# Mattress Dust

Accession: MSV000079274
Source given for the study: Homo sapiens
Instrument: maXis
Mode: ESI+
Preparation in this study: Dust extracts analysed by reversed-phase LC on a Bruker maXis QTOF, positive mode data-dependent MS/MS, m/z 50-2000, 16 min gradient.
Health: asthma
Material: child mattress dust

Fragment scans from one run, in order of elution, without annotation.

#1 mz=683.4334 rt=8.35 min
(683.434 100)

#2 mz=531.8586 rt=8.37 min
(102.064 31)
(124.081 44)
(133.085 100)
(144.075 82)
(166.090 59)
(177.113 46)
(221.136 38)
(247.202 19)
(289.161 31)
(333.187 50)
(377.216 43)
(399.273 23)
(419.217 25)
(421.247 18)

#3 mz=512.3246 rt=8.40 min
(133.085 4)
(144.076 8)
(166.089 6)
(333.188 5)
(375.190 4)
(377.209 5)
(419.227 4)
(421.239 6)
(509.338 9)
(509.805 7)
(510.333 8)
(512.323 100)

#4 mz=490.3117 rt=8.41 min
(133.086 11)
(144.075 5)
(166.089 3)
(177.113 5)
(221.137 3)
(289.162 5)
(333.188 7)
(334.196 4)
(375.187 4)
(377.215 5)
(421.238 3)
(487.296 3)
(487.803 3)
(488.361 3)
(490.311 100)

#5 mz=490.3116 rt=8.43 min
(133.086 8)
(289.160 9)
(333.189 7)
(487.364 9)
(488.306 5)
(488.364 6)
(490.312 100)

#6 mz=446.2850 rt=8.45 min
(133.083 11)
(144.079 7)
(177.112 8)
(333.178 8)
(419.211 7)
(444.336 7)
(446.283 100)

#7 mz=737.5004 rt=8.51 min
(737.500 100)

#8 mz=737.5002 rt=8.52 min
(737.369 1)
(737.502 100)

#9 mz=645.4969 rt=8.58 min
(113.131 8)
(117.092 16)
(133.087 100)
(135.097 9)
(169.193 31)
(177.111 75)
(178.116 9)
(213.221 11)
(221.137 17)
(257.247 15)
(301.272 14)
(309.185 11)
(365.170 10)
(459.281 15)
(627.469 26)
(645.491 8)

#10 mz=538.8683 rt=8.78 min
(133.086 82)
(144.076 63)
(166.088 47)
(177.111 39)
(178.116 32)
(188.099 44)
(221.136 33)
(333.195 85)
(340.317 100)

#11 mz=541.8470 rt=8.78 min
(102.090 12)
(133.087 21)
(177.116 11)
(283.260 10)
(340.319 31)
(377.213 11)
(541.847 100)

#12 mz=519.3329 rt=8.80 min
(133.086 9)
(144.076 11)
(162.990 9)
(177.112 6)
(181.000 7)
(221.144 4)
(289.161 4)
(359.208 4)
(375.223 7)
(377.211 4)
(516.821 4)
(517.372 29)
(519.332 100)

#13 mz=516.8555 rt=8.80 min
(133.086 100)
(144.077 70)
(166.089 100)
(177.110 95)
(221.139 30)
(333.190 38)
(375.205 30)
(377.215 44)

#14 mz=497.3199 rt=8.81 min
(133.088 10)
(144.075 6)
(166.091 6)
(177.116 8)
(289.164 9)
(333.189 6)
(377.224 8)
(457.313 5)
(494.812 9)
(497.320 100)

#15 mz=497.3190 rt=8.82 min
(133.086 9)
(144.074 6)
(166.089 8)
(177.111 5)
(333.191 8)
(377.210 6)
(415.167 5)
(421.236 8)
(427.207 6)
(481.241 5)
(497.317 100)

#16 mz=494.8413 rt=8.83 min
(102.066 61)
(133.086 77)
(144.076 39)
(177.111 60)
(199.098 38)
(221.137 46)
(265.168 38)
(289.160 54)
(333.186 63)
(377.216 100)

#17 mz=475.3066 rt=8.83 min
(133.082 7)
(144.075 5)
(177.112 6)
(282.281 7)
(375.222 5)
(473.347 35)
(475.305 100)

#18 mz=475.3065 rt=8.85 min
(133.086 15)
(177.110 6)
(333.189 12)
(399.272 6)
(473.341 25)
(475.306 100)

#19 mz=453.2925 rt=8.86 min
(144.074 12)
(177.112 11)
(289.158 10)
(450.287 10)
(450.780 13)
(453.291 100)

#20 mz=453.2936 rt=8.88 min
(133.087 11)
(144.074 14)
(166.095 13)
(177.111 16)
(369.306 18)
(370.300 12)
(437.244 18)
(450.786 12)
(453.293 100)

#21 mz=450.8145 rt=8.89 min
(133.089 5)
(144.075 4)
(177.109 5)
(369.298 100)
(370.301 22)
(371.301 6)

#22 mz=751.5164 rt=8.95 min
(751.516 100)

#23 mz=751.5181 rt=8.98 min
(751.516 100)

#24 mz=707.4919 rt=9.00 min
(133.089 1)
(707.491 100)

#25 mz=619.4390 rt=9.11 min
(373.230 3)
(619.438 100)

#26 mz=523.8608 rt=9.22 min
(133.085 95)
(166.088 58)
(177.112 100)
(178.120 30)
(289.157 43)
(327.203 33)
(333.187 32)
(377.211 66)
(443.312 28)
(471.325 30)

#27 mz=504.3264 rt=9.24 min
(133.086 9)
(144.077 6)
(177.112 9)
(188.104 5)
(333.185 8)
(413.275 5)
(501.309 4)
(501.824 4)
(504.325 100)

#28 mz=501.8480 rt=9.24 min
(131.073 41)
(133.085 100)
(144.076 51)
(166.087 66)
(177.109 61)
(221.136 26)
(289.161 27)
(333.189 46)
(421.243 45)
(427.308 27)
(481.256 31)
(499.367 36)

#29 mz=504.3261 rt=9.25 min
(144.074 9)
(177.108 9)
(221.140 9)
(289.165 5)
(333.191 5)
(377.216 7)
(501.374 5)
(504.327 100)

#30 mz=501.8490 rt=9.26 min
(133.087 96)
(144.075 52)
(177.113 100)
(377.211 41)

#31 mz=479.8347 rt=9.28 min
(133.088 70)
(144.077 98)
(166.091 46)
(177.111 68)
(221.136 37)
(289.160 39)
(333.184 34)
(377.219 100)

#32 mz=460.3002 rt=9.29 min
(144.079 7)
(460.301 100)

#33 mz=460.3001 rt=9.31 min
(133.086 8)
(144.074 7)
(177.108 15)
(333.189 6)
(457.794 7)
(460.299 100)

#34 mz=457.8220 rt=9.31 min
(144.076 52)
(166.093 48)
(177.112 88)
(289.161 54)
(333.187 100)
(437.228 46)

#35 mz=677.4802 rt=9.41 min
(677.479 100)

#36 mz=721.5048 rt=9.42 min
(721.079 3)
(721.375 3)
(721.505 100)

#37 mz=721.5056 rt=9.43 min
(721.507 100)

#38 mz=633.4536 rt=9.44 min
(633.455 100)

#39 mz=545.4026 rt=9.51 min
(545.403 100)

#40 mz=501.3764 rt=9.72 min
(501.376 100)
